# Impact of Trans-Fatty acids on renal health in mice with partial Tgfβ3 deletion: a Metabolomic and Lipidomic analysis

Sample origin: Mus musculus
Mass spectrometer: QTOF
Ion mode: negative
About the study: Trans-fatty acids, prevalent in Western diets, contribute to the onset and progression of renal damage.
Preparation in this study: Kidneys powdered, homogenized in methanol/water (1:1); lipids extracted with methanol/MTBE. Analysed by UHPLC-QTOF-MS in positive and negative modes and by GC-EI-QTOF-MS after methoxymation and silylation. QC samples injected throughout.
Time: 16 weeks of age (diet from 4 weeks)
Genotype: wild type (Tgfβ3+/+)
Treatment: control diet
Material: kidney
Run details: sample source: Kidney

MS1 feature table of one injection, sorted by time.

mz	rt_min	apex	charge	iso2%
151.040	32.70	3.7e3	-	-
492.969	32.70	3.0e3	-	-
335.862	32.70	3.0e3	-	-
148.901	32.70	2.9e3	-	-
103.950	32.70	2.5e3	-	-
742.954	32.70	1.4e3	-	-
97.946	32.70	1.4e3	-	-
56.944	32.70	1.2e3	-	-
776.959	32.70	1.2e3	-	-
424.984	32.70	1.1e3	-	-
536.808	32.70	1.1e3	-	-
163.925	32.71	3.3e3	-	-
319.890	32.71	3.3e3	-	-
253.918	32.71	3.2e3	-	-
276.896	32.71	2.5e3	-	-
165.938	32.71	2.4e3	-	-
456.861	32.71	2.3e3	-	-
602.792	32.71	2.1e3	-	-
450.845	32.71	2.0e3	-	-
403.983	32.71	1.9e3	-	-
466.823	32.71	1.9e3	-	-
290.933	32.71	1.8e3	-	-
267.934	32.71	1.5e3	-	-
534.806	32.71	1.4e3	-	-
654.804	32.71	1.4e3	-	-
137.024	32.71	1.3e3	-	-
480.816	32.71	1.2e3	-	-
672.781	32.71	1.1e3	-	-
272.960	32.71	1.1e3	-	-
418.037	32.71	1.0e3	-	-
554.034	32.71	9.9e2	-	-
390.005	32.73	3.7e3	-	-
388.874	32.73	3.5e3	-	-
206.973	32.73	3.5e3	-	-
333.077	32.73	3.2e3	-	-
191.947	32.73	3.2e3	-	-
164.928	32.73	2.9e3	-	-
372.900	32.73	2.3e3	-	-
178.950	32.73	2.2e3	-	-
524.849	32.73	1.9e3	-	-
440.886	32.73	1.8e3	-	-
437.814	32.73	1.8e3	-	-
86.977	32.73	1.8e3	-	-
379.977	32.73	1.6e3	-	-
308.907	32.73	1.4e3	-	-
482.812	32.73	1.3e3	-	-
310.859	32.73	1.2e3	-	-
576.862	32.73	1.2e3	-	-
605.158	32.73	1.2e3	-	-
154.991	32.75	2.0e3	-	-
170.987	32.75	2.0e3	-	-
393.115	32.75	1.6e3	-	-
494.031	32.75	1.3e3	-	-
484.002	32.75	1.2e3	-	-
212.047	32.75	1.2e3	-	-
505.801	32.75	1.2e3	-	-
421.837	32.75	1.2e3	-	-
423.124	32.75	1.0e3	-	-
218.868	32.76	3.5e3	-	-
144.992	32.76	3.0e3	-	-
524.041	32.76	2.4e3	-	-
68.996	32.76	1.7e3	-	-
165.979	32.76	1.5e3	-	-
178.994	32.76	1.3e3	-	-
61.989	32.76	1.1e3	-	-
293.986	32.76	1.0e3	-	-
466.036	32.78	3.5e3	1	-
456.008	32.78	3.4e3	-	-
485.139	32.78	3.1e3	1	-
129.880	32.78	3.0e3	-	-
469.987	32.78	2.2e3	-	-
375.843	32.78	1.9e3	-	-
480.016	32.78	1.9e3	-	-
130.888	32.78	1.6e3	-	-
662.089	32.78	1.5e3	-	-
294.885	32.78	1.3e3	-	-
148.951	32.78	1.3e3	-	-
305.861	32.78	1.2e3	-	-
459.957	32.78	1.1e3	-	-
191.001	32.78	1.1e3	-	-
131.996	32.78	1.1e3	-	-
392.886	32.78	1.1e3	-	-
453.787	32.78	1.0e3	-	-
428.976	32.78	1.0e3	-	-
303.861	32.78	1.0e3	-	-
365.887	32.78	9.9e2	-	-
420.841	32.80	3.7e3	-	-
373.953	32.80	2.9e3	-	-
162.983	32.80	2.9e3	-	-
174.878	32.80	2.5e3	-	-
309.963	32.80	2.5e3	-	-
122.931	32.80	2.2e3	-	-
458.002	32.80	2.1e3	1	-
338.985	32.80	1.9e3	-	-
294.988	32.80	1.4e3	-	-
123.878	32.80	1.3e3	-	-
366.906	32.80	1.3e3	-	-
353.201	32.80	1.2e3	-	-
511.824	32.80	1.1e3	-	-
447.975	32.80	1.1e3	-	-
299.934	32.80	1.1e3	-	-
256.932	32.80	9.8e2	-	-
262.858	32.81	3.6e3	-	-
160.842	32.81	3.0e3	-	-
162.839	32.81	2.4e3	-	-
406.855	32.81	2.3e3	-	-
129.868	32.81	2.1e3	-	-
244.985	32.81	2.1e3	-	-
263.867	32.81	2.0e3	-	-
443.830	32.81	1.9e3	-	-
264.965	32.81	1.5e3	-	-
248.882	32.81	1.3e3	-	-
147.011	32.81	1.3e3	-	-
375.950	32.81	1.3e3	-	-
488.828	32.81	1.2e3	-	-
194.897	32.81	1.1e3	-	-
297.152	32.81	1.1e3	-	-
322.977	32.81	1.1e3	-	-
118.944	32.81	1.0e3	-	-
372.974	32.81	1.0e3	-	-
470.837	32.81	1.0e3	-	-
152.901	32.81	1.0e3	-	-
213.916	32.83	1.3e3	-	-
532.017	32.83	1.2e3	-	-
328.955	32.83	1.1e3	-	-
129.976	32.85	1.8e3	-	-
95.952	32.85	9.9e2	-	-
378.981	32.86	1.4e3	-	-
233.935	32.86	1.3e3	-	-
344.979	32.86	1.1e3	-	-
384.863	32.86	1.0e3	-	-
316.948	32.88	2.7e3	-	-
394.976	32.88	1.6e3	-	-
612.966	32.88	1.3e3	-	-
512.974	32.88	1.1e3	-	-
150.962	32.88	1.0e3	-	-
371.900	32.88	1.0e3	-	-
462.978	32.88	9.9e2	-	-
562.970	32.90	1.4e3	-	-
220.983	32.90	1.2e3	-	-
452.921	32.90	1.2e3	-	-
924.936	32.90	1.1e3	-	-
439.887	32.90	9.8e2	-	-
143.938	32.91	1.9e3	-	-
530.867	32.91	1.6e3	-	-
404.852	32.91	1.3e3	-	-
662.963	32.91	1.3e3	-	-
744.779	32.91	1.2e3	-	-
734.825	32.91	1.2e3	-	-
610.974	32.93	1.1e3	-	-
250.145	32.93	9.9e2	-	-
545.969	32.93	9.8e2	-	-
660.971	32.93	9.8e2	-	-
520.909	32.95	1.5e3	-	-
666.836	32.95	1.5e3	-	-
550.972	32.95	1.4e3	-	-
726.963	32.95	1.3e3	-	-
196.921	32.95	1.0e3	-	-
408.843	32.98	1.6e3	-	-
876.952	32.98	1.2e3	-	-
812.765	32.98	9.8e2	-	-
106.926	33.00	1.8e3	-	-
676.966	33.00	1.2e3	-	-
395.898	33.00	1.2e3	-	-
532.866	33.00	9.9e2	-	-
690.752	33.03	1.1e3	-	-
842.947	33.03	1.1e3	-	-
600.851	33.03	1.0e3	-	-
758.737	33.03	9.9e2	-	-
214.912	33.05	1.5e3	-	-
478.828	33.05	1.5e3	-	-
612.806	33.05	1.4e3	-	-
147.893	33.05	1.3e3	-	-
342.854	33.06	2.8e3	-	-
678.795	33.06	1.5e3	-	-
464.878	33.06	1.3e3	-	-
446.905	33.06	1.3e3	-	-
756.740	33.06	1.2e3	-	-
148.918	33.08	2.9e3	-	-
136.895	33.08	1.4e3	-	-
393.894	33.08	1.1e3	-	-
132.935	33.08	1.1e3	-	-
976.944	33.08	9.8e2	-	-
326.877	33.11	1.6e3	-	-
762.956	33.11	1.1e3	-	-
795.720	33.11	1.1e3	-	-
546.815	33.11	1.0e3	-	-
544.819	33.13	1.6e3	-	-
148.941	33.13	1.3e3	-	-
712.960	33.13	1.2e3	-	-
594.838	33.13	1.1e3	-	-
614.803	33.15	1.0e3	-	-
344.858	33.16	1.2e3	-	-
674.958	33.16	9.9e2	-	-
188.941	33.18	2.0e3	-	-
141.890	33.18	1.4e3	-	-
390.873	33.18	1.4e3	-	-
325.905	33.18	1.4e3	-	-
668.838	33.18	1.2e3	-	-
398.887	33.20	2.0e3	-	-
